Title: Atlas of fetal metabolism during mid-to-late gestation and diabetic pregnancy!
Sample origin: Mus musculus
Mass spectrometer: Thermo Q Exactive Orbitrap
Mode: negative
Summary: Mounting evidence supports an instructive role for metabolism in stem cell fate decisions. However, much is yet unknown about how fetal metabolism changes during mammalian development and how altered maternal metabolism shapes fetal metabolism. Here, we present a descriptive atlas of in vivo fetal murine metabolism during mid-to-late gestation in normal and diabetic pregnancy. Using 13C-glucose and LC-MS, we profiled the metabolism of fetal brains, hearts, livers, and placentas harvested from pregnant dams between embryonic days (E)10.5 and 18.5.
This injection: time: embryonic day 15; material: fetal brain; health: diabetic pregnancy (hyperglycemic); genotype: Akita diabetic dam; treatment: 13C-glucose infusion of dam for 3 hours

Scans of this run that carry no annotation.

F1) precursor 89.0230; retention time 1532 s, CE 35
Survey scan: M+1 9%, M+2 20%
[87.0072, 4]; [89.0229, 100]

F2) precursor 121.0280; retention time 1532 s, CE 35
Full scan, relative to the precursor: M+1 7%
[79.9562, 11]; [84.1002, 10]; [93.0334, 21]; [94.9915, 27]; [121.0281, 100]

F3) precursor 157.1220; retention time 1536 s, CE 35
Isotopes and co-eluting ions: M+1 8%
[90.9697, 4]; [109.1298, 3]; [111.0667, 3]; [113.0594, 15]; [157.1222, 100]

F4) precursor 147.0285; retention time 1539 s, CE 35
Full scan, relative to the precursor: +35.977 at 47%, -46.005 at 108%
[59.0125, 69]; [134.0706, 58]; [147.0285, 100]

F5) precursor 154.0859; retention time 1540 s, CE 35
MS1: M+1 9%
[53.9497, 6]; [63.9280, 6]; [65.9226, 7]; [85.0028, 8]; [127.0246, 12];
[145.1398, 8]; [154.0861, 100]

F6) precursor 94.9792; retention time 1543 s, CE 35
[76.9686, 100]; [94.9791, 63]

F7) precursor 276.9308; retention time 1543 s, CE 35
[52.8918, 3]; [56.2219, 3]; [58.2981, 3]; [65.3915, 3]; [68.1831, 3];
[69.4240, 3]; [80.2531, 3]; [86.7768, 3]; [89.7368, 4]; [91.2441, 4];
[97.5605, 3]; [133.5153, 3]; [188.6228, 3]; [258.9205, 26]; [276.9310, 100]

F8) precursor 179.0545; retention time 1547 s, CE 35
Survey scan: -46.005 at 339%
[87.0070, 100]; [134.1771, 42]; [161.0440, 76]; [179.0546, 90]

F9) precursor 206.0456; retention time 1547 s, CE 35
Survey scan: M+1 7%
[79.9560, 7]; [166.0530, 100]

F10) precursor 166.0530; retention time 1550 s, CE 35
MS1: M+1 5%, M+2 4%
[68.9943, 5]; [79.9558, 36]; [80.9636, 3]; [166.0529, 100]

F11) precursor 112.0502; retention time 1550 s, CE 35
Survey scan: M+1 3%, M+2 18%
[57.9475, 3]; [66.0171, 3]; [68.9485, 3]; [68.9944, 30]; [112.0503, 100]

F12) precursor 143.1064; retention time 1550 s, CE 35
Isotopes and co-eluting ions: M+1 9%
[99.0437, 34]; [108.1192, 8]; [143.1064, 100]

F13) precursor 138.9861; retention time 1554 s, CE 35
[50.3527, 21]; [50.7351, 25]; [65.8465, 30]; [73.0278, 64]; [78.9576, 85];
[81.7255, 26]; [91.2458, 31]; [108.4206, 29]; [113.9337, 100]; [120.7197, 27]

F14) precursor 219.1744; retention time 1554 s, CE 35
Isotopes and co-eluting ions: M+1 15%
[219.0840, 1]; [219.1151, 1]; [219.1745, 100]; [219.2194, 1]; [219.2527, 1]

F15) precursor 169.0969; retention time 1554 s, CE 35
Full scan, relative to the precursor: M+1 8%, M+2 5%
[69.9737, 2]; [71.0123, 7]; [81.9515, 2]; [125.0958, 5]; [169.0968, 100]

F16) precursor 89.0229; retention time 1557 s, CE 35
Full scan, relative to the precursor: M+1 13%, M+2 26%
[59.0124, 4]; [66.9354, 3]; [89.0229, 100]

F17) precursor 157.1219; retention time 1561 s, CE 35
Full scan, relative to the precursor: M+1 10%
[69.9709, 3]; [78.0301, 3]; [84.9513, 3]; [86.0946, 3]; [90.9700, 6];
[109.9408, 3]; [113.0595, 12]; [157.1220, 100]

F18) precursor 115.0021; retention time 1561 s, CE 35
[59.0126, 5]; [68.9942, 6]; [71.0124, 100]; [71.0488, 13]; [80.0487, 4];
[115.0021, 12]

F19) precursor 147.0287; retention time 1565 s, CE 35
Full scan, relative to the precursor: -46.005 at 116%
[131.9270, 65]; [134.8522, 66]; [135.1335, 56]; [147.0280, 100]

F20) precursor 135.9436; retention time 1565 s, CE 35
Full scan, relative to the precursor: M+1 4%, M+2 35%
[94.9789, 4]; [109.9405, 100]; [135.9435, 72]

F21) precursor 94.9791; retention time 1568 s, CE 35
[76.9685, 100]; [94.9791, 67]

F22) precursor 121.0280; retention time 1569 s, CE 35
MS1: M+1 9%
[52.9449, 7]; [74.1010, 8]; [79.9555, 10]; [86.0329, 9]; [94.9918, 21];
[121.0282, 100]

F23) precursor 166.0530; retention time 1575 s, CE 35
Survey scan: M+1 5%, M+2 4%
[68.9943, 6]; [79.9558, 37]; [80.9636, 3]; [166.0530, 100]

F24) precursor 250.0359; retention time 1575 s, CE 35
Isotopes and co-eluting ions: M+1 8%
[79.9559, 3]; [166.0530, 100]

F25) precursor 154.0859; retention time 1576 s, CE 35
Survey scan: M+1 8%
[55.9543, 5]; [55.9717, 6]; [69.0561, 7]; [69.9204, 6]; [127.0249, 10];
[127.0748, 7]; [154.0860, 100]

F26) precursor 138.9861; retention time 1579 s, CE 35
[73.0280, 44]; [78.9575, 83]; [113.9335, 100]; [133.1606, 32]

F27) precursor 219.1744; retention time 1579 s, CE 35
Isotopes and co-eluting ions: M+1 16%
[219.0933, 1]; [219.1158, 1]; [219.1396, 2]; [219.1745, 100]; [219.2196, 1];
[219.2681, 1]

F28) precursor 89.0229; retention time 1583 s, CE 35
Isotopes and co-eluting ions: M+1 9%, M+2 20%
[53.9027, 3]; [71.0124, 5]; [73.0098, 5]; [85.0395, 4]; [89.0229, 100]

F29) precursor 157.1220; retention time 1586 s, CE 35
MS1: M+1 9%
[60.0813, 2]; [64.9361, 3]; [69.0001, 2]; [90.9699, 5]; [97.0640, 3];
[113.0594, 11]; [118.0494, 3]; [157.1222, 100]

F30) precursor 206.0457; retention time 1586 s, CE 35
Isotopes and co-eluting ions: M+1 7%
[79.9559, 8]; [166.0530, 100]
